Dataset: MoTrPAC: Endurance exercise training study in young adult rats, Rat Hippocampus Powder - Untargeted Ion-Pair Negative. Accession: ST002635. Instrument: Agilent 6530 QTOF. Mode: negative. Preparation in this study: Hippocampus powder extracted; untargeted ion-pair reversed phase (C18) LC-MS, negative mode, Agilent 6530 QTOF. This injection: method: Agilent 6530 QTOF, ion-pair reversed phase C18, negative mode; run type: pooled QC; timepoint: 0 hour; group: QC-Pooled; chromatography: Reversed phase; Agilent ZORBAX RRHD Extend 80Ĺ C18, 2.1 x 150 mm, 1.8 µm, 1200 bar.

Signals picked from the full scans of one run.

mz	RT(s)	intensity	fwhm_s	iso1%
506.144	87	2.1e3	12	-
774.139	87	1.9e3	6	-
998.159	87	1.8e3	5	-
941.233	87	1.7e3	4	-
1181.221	87	1.7e3	6	29
976.177	87	1.7e3	5	-
1014.127	87	1.5e3	7	-
1139.176	87	1.5e3	7	-
1098.224	87	1.4e3	5	-
1078.158	87	1.3e3	7	-
915.157	87	1.3e3	6	-
1197.193	87	1.3e3	8	-
800.214	87	1.3e3	7	-
957.205	87	1.2e3	6	-
873.109	87	1.1e3	6	-
1117.197	87	1.0e3	4	-
1082.249	88	1.8e3	5	32
921.170	88	1.1e3	6	-
562.070	88	1.0e3	16	-
1050.153	89	4.5e3	14	-
647.162	89	4.4e3	11	28
1130.153	89	1.8e3	12	31
318.988	89	1.7e3	18	-
1052.950	89	1.1e3	9	-
1070.219	90	4.1e3	11	31
746.136	90	3.6e3	12	-
784.089	90	3.4e3	12	26
951.183	90	3.4e3	10	27
810.163	90	2.6e3	10	-
947.088	90	2.5e3	15	-
931.117	90	2.3e3	15	-
1108.171	90	2.2e3	9	30
790.099	90	2.2e3	17	-
971.246	90	2.1e3	11	36
806.068	90	2.0e3	16	-
242.080	90	1.8e3	12	-
826.134	90	1.8e3	7	-
59.015	90	1.3e3	9	-
993.230	90	1.2e3	10	-
1150.210	90	1.1e3	5	-
832.144	90	1.0e3	8	-
852.211	90	1.0e3	8	-
627.098	91	4.0e3	14	-
1191.173	91	3.7e3	12	-
643.070	91	2.3e3	15	-
1112.266	91	2.1e3	9	-
888.156	91	1.9e3	12	48
486.078	91	1.8e3	18	-
1134.246	91	1.8e3	9	42
1114.181	91	1.6e3	9	-
1094.119	91	1.4e3	17	-
989.136	91	1.4e3	11	-
1126.137	91	1.3e3	11	-
282.032	91	1.3e3	13	-
649.080	91	1.2e3	17	-
1084.087	91	1.1e3	13	-
1106.071	91	1.1e3	6	-
1092.201	92	2.9e3	13	47
967.153	92	2.1e3	11	-
669.144	92	1.7e3	12	-
830.226	92	1.6e3	12	-
1051.153	92	1.5e3	14	-
965.056	92	1.4e3	12	-
802.057	92	1.3e3	15	-
1152.135	92	1.2e3	12	-
1150.121	92	1.2e3	14	-
665.051	92	1.2e3	12	-
909.135	93	4.7e3	15	28
1169.192	93	3.5e3	12	32
1066.123	93	3.4e3	12	-
1024.076	93	2.2e3	11	-
174.040	93	1.8e3	12	-
1104.079	93	1.1e3	15	-
324.081	93	1.1e3	12	-
1008.107	94	3.7e3	14	-
925.107	94	3.1e3	13	-
1127.144	94	2.3e3	14	43
901.025	94	1.4e3	11	-
618.989	94	1.2e3	18	-
303.013	95	4.2e3	17	-
867.089	95	4.0e3	13	22
1149.125	95	3.7e3	13	-
986.125	95	3.5e3	13	37
726.069	95	3.3e3	14	-
601.021	95	2.8e3	16	-
883.058	95	2.3e3	15	35
1072.136	95	2.2e3	14	46
1171.107	95	2.1e3	14	35
563.069	95	1.7e3	15	-
923.010	95	1.2e3	11	-
1128.060	95	1.1e3	15	-
1132.065	95	1.1e3	12	-
742.040	96	2.8e3	16	19
623.005	96	2.3e3	16	-
314.028	96	2.1e3	13	-
1165.093	96	2.0e3	13	40
943.074	96	1.3e3	8	-
1062.024	96	1.2e3	20	48
1192.174	96	1.2e3	16	-
1106.076	96	1.2e3	12	-
